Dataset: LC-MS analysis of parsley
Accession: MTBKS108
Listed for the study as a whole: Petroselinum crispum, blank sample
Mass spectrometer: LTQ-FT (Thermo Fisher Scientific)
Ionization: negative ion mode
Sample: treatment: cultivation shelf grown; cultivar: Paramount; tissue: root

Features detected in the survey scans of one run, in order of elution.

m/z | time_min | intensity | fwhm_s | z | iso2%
269.051 | 13.64 | 1.5e5 | 20 | - | -
813.188 | 13.64 | 1.4e5 | 14 | - | -
286.041 | 13.64 | 1.3e5 | 20 | - | -
829.295 | 13.64 | 1.3e5 | 36 | - | -
491.161 | 13.70 | 2.3e5 | 13 | - | -
547.151 | 13.70 | 1.8e5 | 15 | - | -
551.182 | 13.76 | 5.1e6 | 11 | - | -
893.298 | 13.76 | 2.7e5 | 14 | - | -
223.046 | 13.76 | 1.8e5 | 17 | - | -
713.234 | 13.81 | 2.2e6 | 11 | - | -
209.067 | 13.81 | 1.6e6 | 11 | - | -
401.093 | 13.81 | 1.4e6 | 11 | - | -
619.172 | 13.88 | 1.0e6 | 10 | - | -
637.181 | 13.88 | 6.6e5 | 13 | 1 | 7
643.171 | 13.88 | 3.0e5 | 10 | - | -
325.041 | 13.88 | 2.2e5 | 10 | - | -
645.199 | 13.93 | 1.4e6 | 10 | 1 | -
690.201 | 13.93 | 3.3e5 | 10 | - | -
603.187 | 13.93 | 3.1e5 | 23 | - | -
559.151 | 13.93 | 2.8e5 | 10 | - | -
887.288 | 13.93 | 2.7e5 | 10 | - | -
721.203 | 13.93 | 1.3e5 | 17 | - | -
306.076 | 13.93 | 1.3e5 | 10 | - | -
517.141 | 13.99 | 2.6e6 | 12 | 1 | 5
767.245 | 13.99 | 1.3e6 | 10 | - | -
725.235 | 13.99 | 9.0e5 | 16 | 1 | 8
383.119 | 13.99 | 4.3e5 | 12 | - | -
319.078 | 14.04 | 1.9e5 | 16 | 1 | -
475.130 | 14.15 | 1.3e6 | 28 | 1 | 5
387.114 | 14.20 | 2.2e5 | 30 | 1 | -
545.135 | 14.34 | 1.8e6 | 17 | 1 | 6
407.046 | 14.34 | 8.8e5 | 14 | 1 | 4
203.020 | 14.34 | 5.5e5 | 17 | 1 | -
445.002 | 14.34 | 1.5e5 | 14 | 1 | -
787.118 | 14.34 | 1.5e5 | 14 | - | -
445.119 | 14.39 | 1.3e5 | 18 | 1 | -
403.015 | 14.44 | 3.8e5 | 12 | 1 | -
541.103 | 14.48 | 1.8e6 | 27 | 1 | 6
198.988 | 14.54 | 9.2e5 | 27 | 1 | -
398.984 | 14.54 | 5.0e5 | 24 | 1 | -
